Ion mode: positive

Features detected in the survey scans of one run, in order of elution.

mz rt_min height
587.488 16.09 1.6e2
512.411 16.09 1.5e2
525.509 16.09 1.3e2
377.289 16.09 1.0e2
593.579 16.09 8.8e1
215.123 16.09 3.4e1
426.389 16.10 1.6e2
496.465 16.10 1.5e2
612.532 16.10 1.3e2
642.550 16.10 1.2e2
502.419 16.10 1.0e2
616.469 16.10 1.0e2
664.649 16.10 8.8e1
497.377 16.10 8.4e1
367.306 16.10 7.3e1
678.668 16.10 7.2e1
696.613 16.10 6.9e1
349.283 16.10 4.8e1
351.267 16.10 4.6e1
702.680 16.10 4.6e1
424.360 16.11 1.2e2
643.540 16.11 1.0e2
415.304 16.11 6.1e1
402.292 16.11 5.3e1
182.966 16.11 4.5e1
427.387 16.12 1.3e2
455.419 16.12 1.2e2
699.578 16.12 9.7e1
397.341 16.12 8.7e1
407.327 16.12 6.9e1
514.524 16.12 4.5e1
803.631 16.12 3.4e1
557.462 16.13 1.7e2
520.468 16.13 1.7e2
608.581 16.13 1.6e2
513.418 16.13 1.6e2
512.511 16.13 9.7e1
355.297 16.13 7.3e1
683.579 16.13 6.1e1
291.249 16.13 5.3e1
758.583 16.13 4.6e1
834.614 16.13 3.8e1
608.599 16.13 1.5e2
411.357 16.13 1.1e2
740.646 16.13 5.7e1
733.570 16.13 5.7e1
368.304 16.13 4.7e1
223.989 16.13 4.4e1
186.980 16.13 4.0e1
432.342 16.13 3.8e1
603.523 16.14 1.7e2
620.592 16.14 1.6e2
396.332 16.14 1.4e2
511.482 16.14 1.2e2
660.629 16.14 9.0e1
431.326 16.14 8.3e1
469.346 16.14 6.9e1
102.086 16.14 6.8e1
602.545 16.15 1.7e2
453.404 16.15 1.7e2
586.484 16.15 1.6e2
481.434 16.15 1.6e2
560.502 16.15 1.5e2
642.561 16.15 1.2e2
630.577 16.15 1.0e2
626.531 16.15 1.0e2
409.347 16.15 9.8e1
380.322 16.15 9.4e1
413.369 16.15 6.6e1
717.559 16.15 6.3e1
313.232 16.15 6.0e1
610.174 16.15 3.7e1
599.507 16.16 1.4e2
596.501 16.16 9.6e1
674.633 16.16 9.6e1
669.555 16.16 8.9e1
500.399 16.16 7.7e1
354.289 16.16 6.2e1
405.319 16.16 5.2e1
417.319 16.16 5.1e1
606.581 16.17 1.7e2
410.345 16.17 1.6e2
525.497 16.17 1.2e2
539.526 16.17 1.2e2
365.289 16.17 8.5e1
389.281 16.17 6.8e1
644.483 16.17 6.3e1
532.455 16.18 1.7e2
526.430 16.18 1.6e2
504.429 16.18 1.2e2
539.424 16.18 1.1e2
511.390 16.18 9.9e1
671.561 16.18 9.8e1
567.553 16.18 9.0e1
653.545 16.18 8.5e1
470.457 16.18 7.0e1
408.354 16.18 6.5e1
688.522 16.18 6.1e1
341.277 16.18 4.5e1
588.531 16.18 1.4e2
